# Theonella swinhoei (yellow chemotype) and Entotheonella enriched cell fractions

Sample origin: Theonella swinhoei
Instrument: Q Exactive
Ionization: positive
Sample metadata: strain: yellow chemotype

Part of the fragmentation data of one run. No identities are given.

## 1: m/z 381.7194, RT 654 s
m/z: 70.0659 107.0860 112.0876 113.0601 125.0964 133.0648 135.0806 153.0911 158.0926 163.0754 175.1193 181.0860 182.0895 198.1127 199.1158
Abund: 3 5 2 2 8 3 18 8 4 4 12 100 12 15 2

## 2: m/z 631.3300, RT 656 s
m/z: 89.0604 105.0339 113.0601 114.0634 133.0861 151.1117 152.1153 173.0598 176.0938 177.0993 177.1153 179.1069 180.1102 197.1174 198.1207 217.0861 219.1376 241.1435 242.1470 243.1497 419.2249 437.2354 481.2629 505.2602 525.2870 569.3151 613.3410 631.3305
Abund: 22 3 17 2 15 2 1 8 2 2 2 4 2 9 6 2 1 12 9 1 2 2 1 2 2 2 2 100

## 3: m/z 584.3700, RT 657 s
m/z: 87.0447 89.0604 109.1016 113.0601 114.0634 121.1014 123.1172 133.0862 134.0894 149.0963 151.1119 169.1224 176.0941 177.0896 177.1149 179.1067 180.1102 195.1017 196.1054 197.1174 198.1207 239.1279 240.1312 241.1434 242.1468 285.1691
Abund: 4 45 2 35 2 3 4 29 2 5 14 7 4 8 4 29 4 19 3 86 10 53 11 100 16 2

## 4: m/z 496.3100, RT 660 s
m/z: 73.0292 87.0446 89.0603 105.0341 113.0601 114.0634 123.1170 133.0861 149.0962 151.1118 169.1224 176.0939 177.0888 177.1152 179.1067 180.1102 195.1017 196.1050 197.1174 198.1207 225.1120 239.1278 240.1312 241.1434 242.1468 251.0913 253.1068
Abund: 2 4 37 2 33 2 3 22 3 11 6 2 5 3 28 4 19 4 100 13 2 40 8 95 16 2 3

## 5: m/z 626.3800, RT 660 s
m/z: 87.0447 89.0604 109.1017 113.0601 121.1015 123.1171 133.0861 149.0962 151.1118 167.1068 169.1224 177.0911 177.1124 179.1068 193.1225 195.1018 196.1052 197.1174 239.1279 240.1312 241.1434 283.1534 285.1696
Abund: 3 34 2 30 5 4 26 8 15 3 7 12 4 28 3 28 4 76 89 15 100 2 3

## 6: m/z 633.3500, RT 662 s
m/z: 89.0603 105.0340 113.0601 133.0861 173.0599 175.0753 217.0866 419.2249 437.2358 481.2604 505.2627 525.2850 569.3133 631.3304 633.3453
Abund: 6 2 4 4 3 1 1 1 1 1 1 1 1 29 100

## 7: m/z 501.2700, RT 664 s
m/z: 87.0448 89.0603 105.0339 113.0601 133.0861 143.0597 151.0753 165.0729 173.0598 174.0637 175.0756 176.0938 177.0997 177.1128 195.0802 217.0859 219.1017 219.1372 241.0861 243.1013 285.1114 287.1489 305.1570 349.1838 393.2097 437.2354 499.2516 501.2667
Abund: 1 14 5 7 7 1 1 2 6 1 2 1 1 1 1 1 1 1 1 1 1 1 2 1 1 1 27 100

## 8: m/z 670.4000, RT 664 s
m/z: 109.1016 113.0601 121.1014 123.1171 133.0861 149.0962 151.1118 167.1066 169.1223 177.0911 177.1122 179.1067 193.1221 195.1017 196.1051 197.1173 239.1278 240.1312 241.1433 283.1528 285.1696
Abund: 3 34 4 5 26 9 17 3 6 12 4 31 3 25 3 73 82 13 100 2 3

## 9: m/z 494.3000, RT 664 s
m/z: 89.0603 105.0340 113.0601 123.1172 133.0861 149.0963 151.1119 167.1065 169.1224 177.0910 177.1122 179.1068 195.1017 196.1053 197.1174 239.1278 240.1313 241.1434 251.0914
Abund: 25 4 25 3 15 4 11 2 6 8 3 25 30 4 100 63 10 99 2

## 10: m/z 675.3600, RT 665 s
m/z: 105.0340 113.0601 114.0635 123.1174 133.0861 134.0897 151.0756 151.1120 152.1153 169.1224 173.0598 174.0635 175.0757 177.1132 179.1067 180.1102 197.1174 198.1208 217.0858 219.1014 241.1434 242.1467 243.1017 243.1494 463.2499 481.2639 549.2860 675.3564
Abund: 4 16 2 1 9 1 1 5 2 2 11 1 2 1 7 3 15 7 2 1 21 12 1 2 3 2 2 100

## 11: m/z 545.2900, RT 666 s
m/z: 87.0447 89.0603 105.0339 113.0601 133.0861 143.0597 151.0755 165.0729 173.0598 174.0629 175.0756 177.1140 195.0802 217.0861 219.1017 241.0859 243.1009 285.1113 331.1725 349.1830 437.2355 481.2618 525.2869 543.2780 545.2929
Abund: 1 8 4 4 4 1 1 1 6 1 2 1 1 1 1 1 1 1 1 2 1 1 1 23 100

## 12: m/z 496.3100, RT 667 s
m/z: 87.0447 89.0603 113.0601 114.0634 123.1171 133.0861 149.0961 151.1118 169.1224 177.0904 179.1067 180.1100 195.1018 196.1052 197.1174 198.1207 225.1124 239.1278 240.1311 241.1434 242.1468 253.1069
Abund: 2 20 28 2 3 12 3 12 6 4 27 4 15 3 100 13 3 33 7 94 15 3

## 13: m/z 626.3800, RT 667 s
m/z: 87.0448 89.0603 109.1016 113.0601 121.1015 123.1172 133.0861 149.0962 151.1118 167.1066 169.1224 177.0911 177.1123 179.1067 193.1223 195.1018 196.1054 197.1173 239.1279 240.1312 241.1433 283.1534 285.1695
Abund: 3 27 2 27 3 4 21 7 13 2 6 11 3 28 3 24 3 76 74 11 100 2 3

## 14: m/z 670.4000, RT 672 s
m/z: 109.1015 113.0601 121.1014 123.1171 133.0860 149.0962 151.1117 169.1223 177.0910 177.1122 179.1067 193.1220 195.1017 196.1051 197.1173 239.1278 240.1311 241.1433 285.1691
Abund: 2 30 4 5 21 6 16 6 9 3 29 2 18 2 70 57 9 100 3

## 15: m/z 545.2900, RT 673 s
m/z: 87.0447 89.0603 105.0339 113.0601 133.0861 165.0728 173.0598 174.0630 175.0756 177.1122 189.0910 217.0859 219.1017 243.1007 331.1723 349.1828 543.2778 545.2930
Abund: 1 7 4 4 3 1 13 2 3 1 1 2 1 1 1 1 20 100

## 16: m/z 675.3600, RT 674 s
m/z: 105.0339 113.0601 114.0634 123.1171 133.0861 145.0649 151.1118 152.1147 173.0598 174.0634 175.0758 177.1133 179.1067 180.1100 189.0913 197.1172 198.1207 217.0859 218.0887 219.1015 241.1434 242.1468 243.1012 243.1487 463.2503 481.2615 549.2889 675.3563
Abund: 6 23 3 2 10 2 5 2 39 5 4 1 8 4 2 18 9 9 1 2 23 14 2 2 3 2 2 100

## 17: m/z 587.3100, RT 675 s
m/z: 87.0448 89.0603 105.0339 113.0600 114.0634 133.0861 145.0649 151.1117 152.1151 169.1222 173.0598 174.0631 175.0756 177.1126 179.1067 180.1100 189.0911 197.1173 198.1206 199.1216 217.0860 219.1017 241.1434 242.1467 243.1497 375.1993 393.2097 587.3041
Abund: 3 27 13 25 4 15 3 5 3 2 82 8 12 2 10 6 4 25 17 2 16 4 26 23 4 3 4 100

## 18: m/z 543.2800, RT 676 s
m/z: 87.0447 89.0603 105.0339 113.0601 114.0634 133.0861 145.0648 151.1117 152.1153 173.0598 174.0632 175.0756 177.1123 179.1067 180.1103 189.0909 197.1173 198.1208 217.0860 218.0894 219.1017 241.1434 242.1467 243.1015 243.1492 331.1728 349.1825 543.2780
Abund: 3 31 18 26 3 16 3 4 2 100 13 17 3 7 5 4 20 14 16 2 5 20 18 2 3 3 4 64

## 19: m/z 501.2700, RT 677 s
m/z: 73.0293 87.0447 89.0603 105.0339 106.0374 113.0601 133.0861 145.0648 166.0811 173.0598 174.0632 175.0756 176.0792 177.1124 189.0908 217.0861 218.0891 219.1017 243.1016 305.1569 499.2519 501.2669
Abund: 1 1 15 11 1 9 7 1 1 41 6 16 2 1 2 6 1 5 1 2 6 100

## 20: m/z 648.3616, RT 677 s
m/z: 87.0447 89.0604 105.0339 113.0601 133.0861 145.0649 173.0599 174.0633 175.0756 189.0912 217.0861 218.0893 219.1017
Abund: 3 22 16 7 7 4 100 13 24 5 20 3 8

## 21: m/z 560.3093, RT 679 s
m/z: 89.0603 105.0339 113.0601 133.0861 145.0650 173.0599 174.0632 175.0755 189.0910 217.0860 218.0894 219.1017
Abund: 16 15 6 6 2 100 12 32 4 18 3 9

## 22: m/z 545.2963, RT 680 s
m/z: 73.0292 87.0446 89.0603 105.0339 106.0373 113.0601 117.0703 133.0860 145.0649 173.0598 174.0632 175.0755 176.0790 189.0911 217.0858 218.0896 219.1016 331.1733 349.1832 543.2775 545.2930
Abund: 4 5 38 38 4 21 2 12 5 100 17 44 4 7 14 2 14 2 5 8 87

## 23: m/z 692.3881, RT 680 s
m/z: 73.0292 74.0973 87.0447 89.0603 105.0339 113.0601 133.0862 145.0648 173.0598 174.0632 175.0755 189.0911 217.0860 218.0898 219.1017
Abund: 2 2 4 27 22 8 9 4 100 12 32 6 21 3 12

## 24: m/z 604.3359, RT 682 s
m/z: 89.0604 105.0339 113.0601 133.0861 145.0651 173.0599 174.0633 175.0755 189.0912 217.0860 218.0895 219.1018
Abund: 19 20 5 7 3 100 12 45 4 18 3 13

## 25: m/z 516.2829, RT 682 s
m/z: 73.0292 87.0446 89.0603 105.0339 106.0373 113.0600 133.0861 145.0647 173.0598 174.0632 175.0754 176.0788 189.0911 217.0858 218.0893 219.1016 220.1050
Abund: 2 2 21 36 3 8 9 3 100 17 99 13 3 14 3 23 3

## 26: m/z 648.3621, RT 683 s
m/z: 73.0292 74.0971 87.0447 89.0603 105.0339 106.0373 113.0601 133.0861 145.0648 173.0598 174.0631 175.0755 176.0787 189.0911 217.0859 218.0894 219.1016 220.1053
Abund: 3 2 5 34 48 4 11 13 4 100 16 94 12 5 18 4 32 5

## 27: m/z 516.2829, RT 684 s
m/z: 89.0603 105.0339 113.0601 133.0861 173.0599 174.0632 175.0754 189.0907 217.0859 218.0894 219.1017
Abund: 15 24 6 6 100 12 75 3 13 2 17

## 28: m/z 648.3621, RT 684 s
m/z: 73.0291 87.0446 89.0603 105.0339 113.0601 133.0861 145.0650 173.0599 174.0632 175.0755 189.0911 217.0860 218.0895 219.1017
Abund: 2 3 26 32 8 10 4 100 14 67 5 18 3 22

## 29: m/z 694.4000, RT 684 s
m/z: 105.0339 106.0373 113.0601 133.0860 145.0648 173.0598 174.0633 175.0754 176.0787 177.1121 189.0910 217.0860 218.0891 219.1016 220.1047
Abund: 40 3 12 17 3 67 11 100 13 2 3 15 3 39 6

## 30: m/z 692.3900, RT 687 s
m/z: 105.0339 113.0601 133.0860 145.0647 173.0598 174.0631 175.0754 177.1125 189.0912 217.0859 218.0894 219.1015
Abund: 35 10 16 3 89 11 100 2 4 22 4 40

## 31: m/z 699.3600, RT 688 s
m/z: 105.0338 113.0600 133.0860 167.0702 177.1125 195.1018 209.1323 243.1216 437.2350 507.2784 508.2804 697.3405 699.3553
Abund: 1 9 5 1 1 1 1 1 1 3 1 32 100

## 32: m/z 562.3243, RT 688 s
m/z: 89.0603 105.0339 106.0372 113.0600 133.0860 173.0598 174.0632 175.0754 176.0787 217.0859 219.1015 220.1048
Abund: 18 37 3 6 6 47 8 100 13 8 28 4

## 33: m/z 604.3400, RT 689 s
m/z: 89.0603 105.0339 113.0600 133.0860 173.0598 174.0631 175.0753 189.0908 217.0859 218.0893 219.1015
Abund: 17 28 5 11 76 10 100 3 16 2 33

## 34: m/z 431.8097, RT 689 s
m/z: 74.0972 89.0603 105.0339 113.0600 133.0861 175.0755 176.0787 219.1015 220.1046 254.2475 272.2583 272.9570 273.2618 304.2473 316.2843 317.2878 318.2619 348.2738 360.3108 361.3152 362.2871 404.3368
Abund: 3 39 18 4 8 100 16 21 4 7 12 2 2 3 16 3 3 3 9 2 2 5

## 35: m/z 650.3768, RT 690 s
m/z: 73.0292 87.0447 89.0603 105.0339 106.0373 113.0601 133.0861 173.0599 174.0633 175.0755 176.0788 217.0859 219.1016 220.1049
Abund: 2 3 21 46 3 7 8 29 5 100 13 6 35 5

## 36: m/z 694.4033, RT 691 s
m/z: 73.0292 87.0447 89.0603 105.0339 106.0373 113.0601 133.0861 173.0598 174.0633 175.0755 176.0788 217.0862 219.1016 220.1052
Abund: 3 4 27 51 4 10 10 20 3 100 13 4 38 5

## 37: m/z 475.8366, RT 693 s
m/z: 89.0603 105.0339 113.0601 133.0861 175.0755 176.0788 219.1016 220.1049 254.2480 272.2581 316.2842 360.3107 404.3367 430.3527
Abund: 19 19 4 5 100 14 22 4 2 2 5 4 2 2

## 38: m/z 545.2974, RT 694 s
m/z: 73.0291 87.0446 89.0603 105.0339 106.0372 113.0600 133.0861 173.0598 175.0754 176.0787 219.1015 220.1048
Abund: 3 3 23 63 5 11 7 3 100 12 34 5

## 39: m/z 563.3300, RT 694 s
m/z: 89.0603 105.0339 106.0372 113.0601 133.0860 175.0755 176.0787 219.1016 220.1049
Abund: 11 26 2 4 6 100 14 28 4

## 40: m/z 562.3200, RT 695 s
m/z: 89.0603 105.0339 113.0601 133.0860 175.0754 176.0786 219.1016 220.1049
Abund: 9 24 3 6 100 13 27 4

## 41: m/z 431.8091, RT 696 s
m/z: 89.0603 105.0339 113.0600 133.0862 175.0755 176.0787 219.1015 220.1048 254.2475 260.2224 272.2582 298.2728 304.2476 316.2842 317.2881 318.2623 342.3006 348.2743 360.3105 362.2885 386.3270 404.3375
Abund: 38 18 3 7 100 15 22 3 6 2 9 3 4 15 3 3 4 3 10 2 5 6

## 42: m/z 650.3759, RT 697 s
m/z: 73.0291 87.0447 89.0603 105.0339 106.0373 113.0601 133.0861 175.0755 176.0788 219.1016 220.1050
Abund: 2 2 18 43 3 8 7 100 12 33 5

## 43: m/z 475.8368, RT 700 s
m/z: 89.0604 105.0339 113.0602 133.0861 175.0755 176.0788 219.1016 220.1050 316.2836 360.3110 386.3262 404.3370 430.3531
Abund: 18 19 4 5 100 15 22 3 4 3 2 3 2

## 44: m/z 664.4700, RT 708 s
m/z: 105.0339 106.0523 113.0601 114.0635 131.0703 133.0861 149.0597 161.0960 167.0702 173.0600 175.0757 177.1122 187.1117 219.1012 249.1852 259.1696 277.1801 287.1651 295.1898 305.1760 323.1859 367.2113 437.2368 481.2619 495.2664 525.2910 569.3141 664.4601
Abund: 6 1 22 1 1 13 1 1 2 2 4 2 2 1 4 3 7 1 3 3 6 25 1 1 1 2 1 100

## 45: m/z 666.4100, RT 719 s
m/z: 105.0339 113.0600 121.1013 133.0860 149.0597 153.0910 167.0702 173.0599 177.1129 187.1119 189.0914 231.1751 239.1279 249.1847 250.1874 259.1693 277.1796 278.1833 287.1653 295.1903 296.1943 305.1751 306.1770 323.1851 324.1884 367.2113 368.2146 664.4590
Abund: 13 43 4 31 4 3 4 3 5 6 3 4 4 17 4 11 32 6 4 16 3 13 3 22 5 100 24 27

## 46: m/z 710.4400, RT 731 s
m/z: 105.0340 113.0602 114.0634 121.1016 133.0861 149.0962 153.0907 167.0704 173.0599 177.1127 185.0807 197.1166 231.1745 239.1272 241.1412 249.1848 259.1696 277.1800 278.1831 295.1906 305.1756 323.1854 324.1883 367.2116 368.2150 437.2354 481.2619 708.4858
Abund: 13 100 7 5 39 3 5 14 4 7 3 4 4 6 5 13 12 36 7 16 8 26 5 92 22 4 3 15

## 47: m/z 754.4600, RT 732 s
m/z: 105.0340 113.0601 114.0633 120.0811 121.1014 133.0861 139.0754 153.0909 167.0703 173.0599 177.1134 197.1168 239.1270 241.1424 249.1841 259.1695 277.1799 278.1831 295.1913 305.1767 323.1862 324.1884 367.2114 368.2155 437.2336 481.2609 549.2873 752.5110
Abund: 12 100 7 5 4 34 3 4 16 5 4 3 5 6 6 8 22 5 10 4 13 3 52 11 4 3 3 20

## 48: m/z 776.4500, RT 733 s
m/z: 113.0601 114.0637 133.0862 135.0807 151.1118 167.0703 169.1014 173.0599 177.1120 209.1322 211.1481 215.1065 227.1430 237.1276 255.1379 256.1422 273.1490 283.1332 301.1432 302.1471 327.1590 345.1697 346.1722 417.2090 505.2627 521.2364 774.3935 774.5518
Abund: 100 9 56 10 7 18 10 35 9 7 20 8 13 13 95 15 22 11 62 12 27 53 10 7 7 11 43 10

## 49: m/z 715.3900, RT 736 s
m/z: 105.0340 113.0601 114.0636 133.0861 151.1120 153.0911 167.0707 169.0999 173.0598 177.1121 211.1473 215.1075 227.1426 237.1272 239.1053 255.1381 256.1413 273.1490 285.1111 301.1436 327.1586 345.1693 437.2357 461.2356 462.2390 463.2405 713.3734 715.3883
Abund: 24 67 5 27 4 4 5 5 14 4 4 4 5 5 3 25 5 5 5 11 4 11 3 100 22 4 6 90

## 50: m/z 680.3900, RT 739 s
m/z: 105.0340 106.0524 113.0601 114.0636 133.0861 149.0597 153.0913 167.0703 173.0600 175.1112 177.1124 179.1066 197.1177 203.1068 221.1178 239.1281 247.1335 249.1115 265.1436 293.1383 294.1411 437.2365 481.2595 505.2608 525.2883 635.3391 637.3451 678.3139
Abund: 22 3 100 6 49 4 4 8 7 7 10 4 3 12 5 5 4 5 7 19 5 7 4 6 4 6 3 4

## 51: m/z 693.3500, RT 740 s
m/z: 105.0340 113.0601 114.0632 121.1014 133.0861 153.0910 167.0705 173.0603 175.0755 177.1126 225.1119 239.1279 241.1432 249.1853 259.1698 277.1796 295.1920 323.1848 367.2112 368.2139 375.1994 393.2099 394.2123 437.2348 461.2352 525.2867 691.3301 693.3454
Abund: 4 30 2 1 11 2 2 2 2 2 2 2 2 1 2 5 2 3 7 2 2 5 1 1 3 1 8 100
